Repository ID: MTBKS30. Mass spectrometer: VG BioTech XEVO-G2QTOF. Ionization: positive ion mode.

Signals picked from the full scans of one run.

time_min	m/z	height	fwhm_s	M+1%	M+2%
12.21	565.148	2.6e2	12	-	-
12.21	231.100	2.2e2	16	-	-
12.21	189.052	1.3e2	3	-	-
12.22	171.152	3.6e2	10	-	-
12.22	338.338	1.7e2	8	-	-
12.23	273.174	1.4e2	4	-	-
12.23	429.242	1.4e2	12	-	-
12.25	202.181	2.8e2	26	-	-
12.25	279.097	1.7e2	8	-	-
12.25	279.237	1.7e2	3	-	-
12.25	232.812	1.2e2	5	-	-
12.26	365.177	2.3e2	8	-	-
12.26	88.076	1.5e2	5	-	-
12.26	149.024	1.5e2	4	-	-
12.26	129.066	1.3e2	5	-	-
12.26	350.185	1.3e2	6	-	-
12.27	226.182	3.2e2	7	-	-
12.27	525.231	1.9e2	9	-	-
12.27	187.123	1.8e2	18	-	-
12.27	198.145	1.7e2	5	-	-
12.27	178.954	1.3e2	4	-	-
12.28	363.157	2.5e2	7	-	-
12.28	413.171	1.9e2	9	-	-
12.28	202.184	1.7e2	6	-	-
12.28	227.183	1.1e2	3	-	-
12.29	338.348	1.8e2	7	-	-
12.29	111.019	1.6e2	4	-	-
12.29	369.200	1.5e2	6	-	-
12.30	429.236	1.7e2	9	-	-
12.30	207.161	1.4e2	5	-	-
12.30	184.988	1.3e2	8	-	-
12.31	354.409	2.9e2	9	-	-
12.31	182.192	1.5e2	7	-	-
12.34	233.079	2.6e2	7	-	-
12.34	122.925	2.4e2	10	-	-
12.34	235.183	2.1e2	14	-	-
12.34	415.186	1.4e2	13	-	-
12.34	268.946	1.2e2	9	-	-
12.35	143.124	2.2e2	6	-	-
12.35	233.075	2.2e2	10	-	-
12.35	273.166	1.3e2	12	-	-
12.36	336.201	1.7e2	6	-	-
12.36	363.163	1.4e2	10	-	-
12.36	275.990	1.2e2	5	-	-
12.36	184.984	1.1e2	9	-	-
12.37	136.021	2.4e2	5	-	-
12.37	102.074	1.3e2	5	-	-
12.37	129.111	1.2e2	6	-	-
12.38	367.197	2.7e2	7	-	-
12.38	187.122	1.8e2	6	-	-
12.38	275.126	1.6e2	13	-	-
12.38	191.963	1.2e2	6	-	-
12.38	122.922	1.2e2	8	-	-
12.39	254.152	3.0e2	16	-	-
12.39	187.127	2.0e2	3	-	-
12.39	565.156	1.4e2	7	-	-
12.39	369.206	1.3e2	4	-	-
12.39	465.337	1.3e2	20	-	-
12.41	198.144	1.4e2	9	-	-
12.42	558.114	2.5e2	7	-	-
12.42	569.352	2.4e2	5	-	-
12.42	170.096	1.9e2	20	-	-
12.42	538.173	1.5e2	9	-	-
12.42	705.128	1.2e2	11	-	-
12.43	202.177	2.6e2	9	-	-
12.43	537.159	2.6e2	6	-	-
12.43	129.064	1.8e2	7	-	-
12.43	178.949	1.2e2	13	-	-
12.43	86.080	1.2e2	6	-	-
12.44	569.373	3.2e2	6	-	-
12.44	381.164	2.9e2	13	-	-
12.44	379.159	1.3e2	6	-	-
12.47	365.158	1.4e2	3	-	-
12.47	290.144	1.2e2	6	-	-
12.48	275.122	2.1e2	5	-	-
12.48	246.118	1.9e2	2	-	-
12.50	353.210	3.0e2	14	-	-
12.50	429.244	1.7e2	6	-	-
12.50	338.338	1.4e2	9	-	-
12.51	560.088	2.2e2	8	-	-
12.51	231.096	1.9e2	13	-	-
12.51	200.163	2.7e2	16	-	-
12.51	129.110	1.7e2	3	-	-
12.51	422.298	1.4e2	5	-	-
12.52	441.259	1.8e2	7	-	-
12.53	367.194	3.1e2	10	-	-
12.54	254.152	3.1e2	7	-	-
12.54	337.213	2.2e2	7	-	-
12.54	399.192	1.8e2	6	-	-
12.54	100.076	1.8e2	20	-	-
12.55	429.232	1.4e2	4	-	-
12.55	368.201	1.4e2	5	-	-
12.55	191.962	1.2e2	7	-	-
12.55	251.180	1.2e2	8	-	-
12.56	354.408	2.9e2	12	-	-
12.56	413.185	1.9e2	5	-	-
12.56	422.302	1.7e2	5	-	-
12.56	235.176	1.3e2	6	-	-
12.56	363.147	1.3e2	3	-	-
12.56	337.140	1.2e2	6	-	-
